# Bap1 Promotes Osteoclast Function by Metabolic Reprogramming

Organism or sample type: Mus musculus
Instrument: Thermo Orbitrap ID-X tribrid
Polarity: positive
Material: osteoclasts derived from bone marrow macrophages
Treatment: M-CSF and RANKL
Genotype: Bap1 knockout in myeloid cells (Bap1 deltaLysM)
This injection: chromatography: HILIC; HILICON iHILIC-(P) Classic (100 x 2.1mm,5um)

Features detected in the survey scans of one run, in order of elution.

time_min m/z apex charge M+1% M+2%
4.16 543.362 2.2e4 - - -
4.16 302.305 1.5e4 - - -
4.16 221.092 9.6e3 - - -
4.16 142.086 6.3e3 - - -
4.20 248.149 4.5e4 - - -
4.20 290.248 3.1e4 - - -
4.20 790.444 3.0e4 2 75 -
4.20 432.209 2.4e4 - - -
4.20 214.253 1.9e4 - - -
4.20 538.281 1.6e4 - - -
4.20 75.055 8.9e3 - - -
4.20 138.066 8.5e3 - - -
4.20 112.087 5.7e3 - - -
4.23 91.029 8.6e4 1 8 -
4.23 102.128 8.5e4 - - -
4.23 123.092 1.2e4 - - -
4.23 179.048 1.1e4 - - -
4.23 162.112 9.4e3 - - -
4.23 248.170 8.8e3 - - -
4.23 276.196 8.5e3 - - -
4.23 117.102 7.0e3 - - -
4.23 643.341 5.5e3 - - -
4.26 124.087 1.2e5 - - -
4.26 258.181 5.4e4 - - -
4.26 174.124 4.9e4 - - -
4.26 506.150 4.8e4 - - -
4.26 320.295 2.9e4 - - -
4.26 300.290 1.6e4 - - -
4.26 458.272 1.2e4 - - -
4.26 220.075 1.2e4 - - -
4.26 247.073 9.1e3 - - -
4.26 111.080 8.7e3 - - -
4.26 114.055 8.6e3 - - -
4.26 111.066 5.8e3 - - -
4.29 244.093 1.4e5 - - -
4.29 170.118 8.2e4 1 7 -
4.29 401.251 7.7e4 - - -
4.29 843.420 4.2e4 - - -
4.29 111.055 1.7e4 - - -
4.29 646.334 1.2e4 - - -
4.29 146.980 1.1e4 - - -
4.29 191.104 1.1e4 - - -
4.29 441.234 1.1e4 - - -
4.29 522.274 1.1e4 - - -
4.29 444.319 7.8e3 - - -
4.29 581.557 7.8e3 - - -
4.29 95.086 7.5e3 - - -
4.29 147.113 4.9e3 - - -
4.32 133.032 1.2e5 - - -
4.32 104.071 6.4e4 - - -
4.32 104.053 4.3e4 - - -
4.32 160.108 2.4e4 - - -
4.32 551.560 1.2e4 - - -
4.32 341.182 8.8e3 - - -
4.32 169.097 7.1e3 - - -
4.32 817.077 6.5e3 - - -
4.35 98.071 1.3e5 - - -
4.35 129.102 1.2e5 - - -
4.35 417.555 4.3e4 - - -
4.35 873.430 3.1e4 - - -
4.35 499.251 2.7e4 - - -
4.35 605.388 2.3e4 - - -
4.35 71.037 2.0e4 - - -
4.35 228.171 1.9e4 - - -
4.35 141.113 1.7e4 - - -
4.35 452.045 1.7e4 - - -
4.35 611.055 1.6e4 - - -
4.35 307.033 8.0e3 - - -
4.38 188.070 1.1e5 - - -
4.38 856.404 2.7e4 - - -
4.38 319.304 1.7e4 - - -
4.38 282.191 1.7e4 - - -
4.38 548.184 1.7e4 - - -
4.38 179.043 1.5e4 - - -
4.38 275.277 1.5e4 - - -
4.38 610.056 1.4e4 - - -
4.38 379.223 1.2e4 - - -
4.38 264.652 1.1e4 - - -
4.38 90.061 8.6e3 - - -
4.38 578.552 6.5e3 - - -
4.41 430.302 9.1e4 1 30 -
4.41 651.317 3.3e4 - - -
4.41 200.237 3.2e4 - - -
4.41 367.547 2.9e4 - - -
4.41 373.244 2.9e4 - - -
4.41 244.191 5.7e3 - - -
4.45 204.134 1.5e5 1 8 -
4.45 559.356 8.3e4 1 25 -
4.45 541.371 8.2e4 1 28 -
4.45 687.215 5.8e4 1 39 -
4.45 608.059 5.6e4 - - -
4.45 458.308 4.9e4 1 24 -
4.45 364.552 4.7e4 - - -
4.45 472.555 3.6e4 - - -
4.45 471.557 3.1e4 - - -
4.45 109.076 2.5e4 - - -
4.45 197.176 2.3e4 - - -
4.45 566.293 2.0e4 - - -
4.45 359.265 1.9e4 - - -
4.45 708.074 1.7e4 - - -
4.45 579.559 1.6e4 1 42 -
4.45 422.547 1.2e4 - - -
4.45 78.786 1.1e4 - - -
4.45 390.054 1.1e4 - - -
4.45 73.034 9.4e3 - - -
4.45 194.118 9.1e3 - - -
4.45 99.075 8.5e3 - - -
4.45 371.192 7.2e3 - - -
4.45 92.039 7.0e3 - - -
4.48 551.062 1.2e5 - - -
4.48 447.052 6.2e4 - - -
4.48 118.065 6.0e4 - - -
4.48 146.060 5.9e4 - - -
4.48 606.062 5.6e4 - - -
4.48 609.058 4.0e4 - - -
4.48 474.552 2.0e4 - - -
4.48 362.326 1.8e4 - - -
4.48 290.002 1.6e4 - - -
4.48 449.224 1.6e4 - - -
4.48 255.109 1.4e4 - - -
4.48 715.563 1.3e4 - - -
4.48 215.139 1.2e4 - - -
4.48 314.544 1.2e4 - - -
4.48 407.229 1.1e4 - - -
4.48 291.999 1.1e4 - - -
4.48 124.059 6.7e3 - - -
4.48 122.081 6.3e3 - - -
4.48 338.548 6.3e3 - - -
4.51 289.041 1.3e5 - - -
4.51 144.081 4.3e4 - - -
4.51 531.408 2.6e4 - - -
4.51 159.092 2.5e4 - - -
4.51 132.081 2.3e4 - - -
4.51 557.053 2.3e4 - - -
4.51 170.060 2.0e4 - - -
4.51 310.550 1.7e4 - - -
4.51 554.556 1.3e4 - - -
4.51 292.263 1.1e4 - - -
4.51 178.040 8.5e3 - - -
4.51 344.228 6.1e3 - - -
4.54 266.234 1.3e5 1 21 -
4.54 580.309 6.8e4 - - -
4.54 873.074 3.8e4 - - -
4.54 688.156 3.3e4 - - -
4.54 561.320 3.0e4 2 48 -
4.54 244.129 2.8e4 - - -
4.54 427.139 1.0e4 - - -
4.54 878.067 1.0e4 - - -
4.54 251.067 9.5e3 - - -
4.54 160.096 7.3e3 - - -
4.57 184.072 9.0e4 1 8 -
4.57 241.204 5.5e4 2 37 -
4.57 234.041 4.4e4 - - -
4.57 156.077 1.9e4 - - -
4.57 272.197 1.9e4 - - -
4.57 343.042 1.5e4 - - -
4.57 711.569 1.2e4 - - -
4.57 125.082 6.1e3 - - -
4.60 160.097 5.0e4 - - -
4.60 341.045 5.0e4 - - -
4.60 799.449 3.5e4 2 64 -
4.60 244.058 3.3e4 - - -
4.60 363.553 2.7e4 - - -
4.60 727.435 1.8e4 - - -
4.60 286.044 1.8e4 - - -
4.60 72.044 1.7e4 - - -
4.60 166.134 1.6e4 - - -
4.60 79.674 1.0e4 - - -
4.60 819.073 9.6e3 - - -
4.60 144.102 7.2e3 - - -
4.60 224.128 6.7e3 - - -
4.63 344.041 1.1e5 - - -
4.63 210.043 5.6e4 - - -
4.63 238.165 4.4e4 - - -
4.63 228.098 3.8e4 - - -
4.63 186.124 2.7e4 - - -
4.63 159.113 2.1e4 - - -
4.63 126.022 1.6e4 - - -
4.63 157.170 1.3e4 - - -
4.66 468.269 3.5e4 2 43 -
4.66 105.090 1.6e4 - - -
4.66 284.047 1.6e4 - - -
4.66 714.564 1.4e4 - - -
4.66 236.038 1.2e4 - - -
4.66 475.551 9.4e3 - - -
4.66 498.058 8.5e3 - - -
4.66 79.230 7.0e3 - - -
4.70 204.087 9.2e4 1 11 -
4.70 130.050 6.5e4 - - -
4.70 158.045 5.2e4 - - -
4.70 84.044 3.6e4 - - -
4.70 186.076 3.4e4 - - -
4.70 221.113 2.8e4 - - -
4.70 449.049 1.9e4 - - -
4.70 474.290 1.0e4 - - -
4.70 100.039 8.7e3 - - -
4.70 117.066 6.6e3 - - -
4.73 116.073 9.8e4 - - -
4.73 687.215 5.6e4 - - -
4.73 718.059 5.4e4 - - -
